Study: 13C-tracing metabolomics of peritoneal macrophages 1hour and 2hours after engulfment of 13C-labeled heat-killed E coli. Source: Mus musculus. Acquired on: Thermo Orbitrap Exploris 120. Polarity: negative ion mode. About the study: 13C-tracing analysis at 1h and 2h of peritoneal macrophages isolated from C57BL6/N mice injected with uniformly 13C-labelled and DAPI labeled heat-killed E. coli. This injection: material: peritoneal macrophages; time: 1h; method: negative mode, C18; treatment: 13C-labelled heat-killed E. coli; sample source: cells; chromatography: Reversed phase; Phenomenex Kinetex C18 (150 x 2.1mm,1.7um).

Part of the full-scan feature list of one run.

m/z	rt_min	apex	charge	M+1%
156.895	0.44	1.2e5	-	-
120.032	0.45	2.6e5	-	-
164.896	0.45	1.0e5	-	-
141.017	0.45	4.7e5	-	-
194.906	0.45	3.1e5	-	-
93.021	0.46	1.1e5	-	-
126.965	0.47	4.3e5	-	-
235.974	0.48	2.7e5	-	-
117.929	0.48	2.1e5	-	-
177.968	0.48	1.4e5	-	-
717.872	0.49	2.2e5	2	142
754.394	0.49	1.8e5	2	142
717.371	0.49	1.5e5	-	-
753.892	0.49	9.3e4	-	-
716.869	0.49	8.6e4	-	-
638.031	0.50	2.5e5	-	-
216.854	0.50	1.5e5	-	-
503.263	0.50	9.3e4	-	-
143.916	0.50	4.6e5	-	-
579.027	0.50	3.2e5	1	20
289.010	0.50	1.1e5	-	-
368.985	0.51	5.4e5	-	-
319.014	0.51	2.5e5	-	-
343.007	0.51	2.3e5	-	-
271.057	0.51	1.5e5	-	-
156.895	0.51	1.4e5	-	-
366.985	0.51	1.1e5	-	-
173.996	0.51	7.2e5	-	-
503.036	0.51	5.2e5	2	39
83.025	0.51	4.8e5	-	-
512.022	0.51	4.2e5	2	38
289.068	0.51	4.1e5	-	-
513.020	0.51	2.1e5	-	-
504.034	0.51	2.1e5	-	-
686.999	0.51	1.9e5	-	-
258.016	0.51	1.9e5	-	-
264.952	0.51	1.8e5	-	-
68.014	0.51	1.7e5	-	-
637.093	0.52	5.8e5	-	-
78.919	0.52	5.4e5	-	-
164.510	0.52	4.7e5	-	-
605.157	0.52	4.4e5	-	-
931.185	0.52	3.1e5	-	-
669.026	0.52	2.9e5	-	-
143.083	0.52	1.4e5	-	-
272.065	0.52	1.2e5	-	-
273.073	0.52	6.0e5	-	-
284.033	0.52	6.0e5	-	-
247.094	0.52	6.0e5	-	-
631.080	0.52	5.7e5	-	-
80.917	0.52	5.5e5	-	-
158.939	0.52	4.5e5	-	-
330.028	0.52	3.6e5	-	-
201.088	0.52	3.6e5	-	-
187.072	0.52	3.4e5	-	-
69.014	0.52	2.9e5	-	-
675.040	0.52	2.7e5	-	-
807.114	0.52	2.2e5	-	-
505.989	0.52	2.0e5	-	-
72.770	0.52	1.7e5	-	-
567.108	0.52	1.7e5	-	-
159.114	0.52	1.4e5	-	-
683.034	0.52	1.4e5	-	-
85.004	0.52	1.2e5	-	-
325.519	0.52	1.1e5	-	-
360.971	0.52	1.0e5	-	-
261.073	0.52	6.8e5	-	-
195.033	0.52	5.7e5	-	-
629.135	0.52	5.4e5	-	-
368.999	0.52	5.2e5	-	-
951.158	0.52	4.4e5	-	-
636.085	0.52	4.2e5	-	-
494.049	0.52	4.1e5	2	35
145.540	0.52	3.3e5	-	-
502.119	0.52	2.9e5	-	-
532.996	0.52	2.6e5	-	-
112.937	0.52	2.5e5	-	-
215.067	0.52	2.5e5	-	-
308.978	0.52	2.3e5	-	-
721.069	0.52	2.3e5	-	-
157.098	0.52	2.2e5	-	-
444.971	0.52	1.8e5	-	-
353.995	0.52	1.8e5	-	-
98.956	0.52	1.8e5	-	-
327.015	0.52	1.7e5	-	-
228.991	0.52	1.6e5	-	-
340.021	0.52	1.5e5	-	-
625.113	0.52	1.5e5	-	-
166.994	0.52	1.4e5	-	-
82.258	0.52	1.4e5	-	-
383.107	0.52	1.3e5	-	-
329.532	0.53	7.7e5	-	-
426.998	0.53	7.3e5	-	-
78.959	0.53	7.2e5	-	-
515.023	0.53	7.2e5	-	-
147.030	0.53	7.1e5	-	-
275.017	0.53	6.0e5	-	-
613.140	0.53	5.1e5	-	-
165.010	0.53	4.5e5	2	34
540.066	0.53	4.2e5	-	-
405.028	0.53	3.3e5	-	-
87.009	0.53	2.7e5	-	-
742.068	0.53	2.3e5	-	-
192.018	0.53	1.9e5	-	-
147.019	0.53	1.5e5	-	-
247.057	0.53	1.5e5	-	-
615.104	0.53	1.2e5	-	-
335.048	0.53	1.2e5	-	-
486.061	0.53	4.5e5	-	-
185.989	0.53	4.5e5	-	-
442.017	0.53	4.3e5	-	-
272.000	0.53	3.7e5	-	-
156.523	0.53	3.6e5	2	34
935.184	0.53	2.4e5	-	-
250.039	0.53	2.1e5	-	-
137.028	0.53	1.7e5	-	-
80.002	0.53	1.4e5	-	-
164.895	0.53	1.2e5	-	-
614.100	0.53	1.1e5	-	-
117.019	0.54	8.1e5	-	-
302.534	0.54	7.0e5	-	-
157.022	0.54	5.8e5	-	-
627.112	0.54	5.2e5	1	58
499.046	0.54	4.9e5	-	-
335.035	0.54	3.1e5	-	-
661.063	0.54	2.8e5	-	-
187.010	0.54	2.4e5	-	-
588.075	0.54	2.2e5	-	-
662.063	0.54	2.0e5	-	-
551.113	0.54	6.7e5	1	19
284.911	0.54	5.2e5	-	-
521.103	0.54	4.9e5	1	22
156.524	0.54	3.0e5	-	-
589.060	0.54	2.8e5	-	-
131.026	0.54	2.7e5	-	-
201.026	0.54	2.7e5	-	-
719.094	0.54	2.6e5	-	-
573.083	0.54	2.4e5	-	-
184.002	0.54	1.4e5	-	-
658.055	0.54	1.3e5	-	-
607.033	0.54	1.3e5	-	-
543.072	0.54	1.1e5	-	-
121.030	0.54	1.0e5	-	-
741.067	0.55	2.8e5	-	-
757.044	0.55	2.0e5	-	-
282.953	0.55	5.6e5	-	-
289.033	0.55	3.5e5	-	-
476.084	0.55	2.9e5	-	-
354.984	0.55	2.6e5	-	-
462.068	0.55	2.6e5	-	-
234.029	0.55	1.3e5	-	-
448.989	0.55	1.3e5	-	-
509.007	0.56	8.2e5	1	26
542.957	0.56	7.6e5	1	32
622.961	0.56	5.5e5	-	-
445.977	0.56	4.1e5	-	-
300.049	0.56	2.8e5	-	-
720.938	0.56	2.5e5	-	-
442.980	0.56	2.5e5	-	-
157.863	0.56	2.3e5	-	-
308.006	0.56	1.5e5	-	-
431.000	0.56	1.2e5	-	-
539.949	0.56	5.3e5	1	22
606.984	0.56	4.9e5	-	-
370.979	0.56	4.4e5	-	-
136.044	0.56	3.1e5	-	-
412.870	0.57	6.7e5	-	-
446.975	0.57	6.1e5	-	-
640.934	0.57	4.5e5	-	-
624.801	0.57	3.6e5	-	-
151.063	0.57	3.0e5	-	-
510.847	0.57	3.0e5	-	-
428.847	0.57	2.3e5	-	-
88.040	0.57	2.1e5	-	-
161.046	0.57	2.0e5	-	-
424.966	0.57	1.7e5	-	-
704.960	0.57	1.7e5	-	-
405.983	0.57	1.6e5	-	-
114.020	0.57	1.4e5	-	-
488.986	0.57	1.3e5	-	-
87.009	0.57	7.9e5	-	-
158.925	0.57	7.9e5	-	-
98.974	0.57	7.5e5	-	-
390.900	0.57	7.4e5	-	-
196.951	0.57	7.1e5	-	-
314.905	0.57	7.0e5	-	-
230.007	0.57	6.2e5	-	-
149.056	0.57	6.0e5	-	-
412.882	0.57	5.2e5	-	-
102.056	0.57	4.7e5	-	-
526.824	0.57	4.0e5	-	-
640.140	0.57	3.3e5	-	-
166.975	0.57	3.0e5	-	-
193.035	0.57	2.6e5	-	-
330.870	0.57	2.5e5	-	-
186.990	0.57	2.5e5	-	-
441.972	0.57	2.3e5	-	-
433.943	0.57	2.0e5	-	-
178.884	0.57	1.7e5	-	-
261.027	0.57	1.7e5	-	-
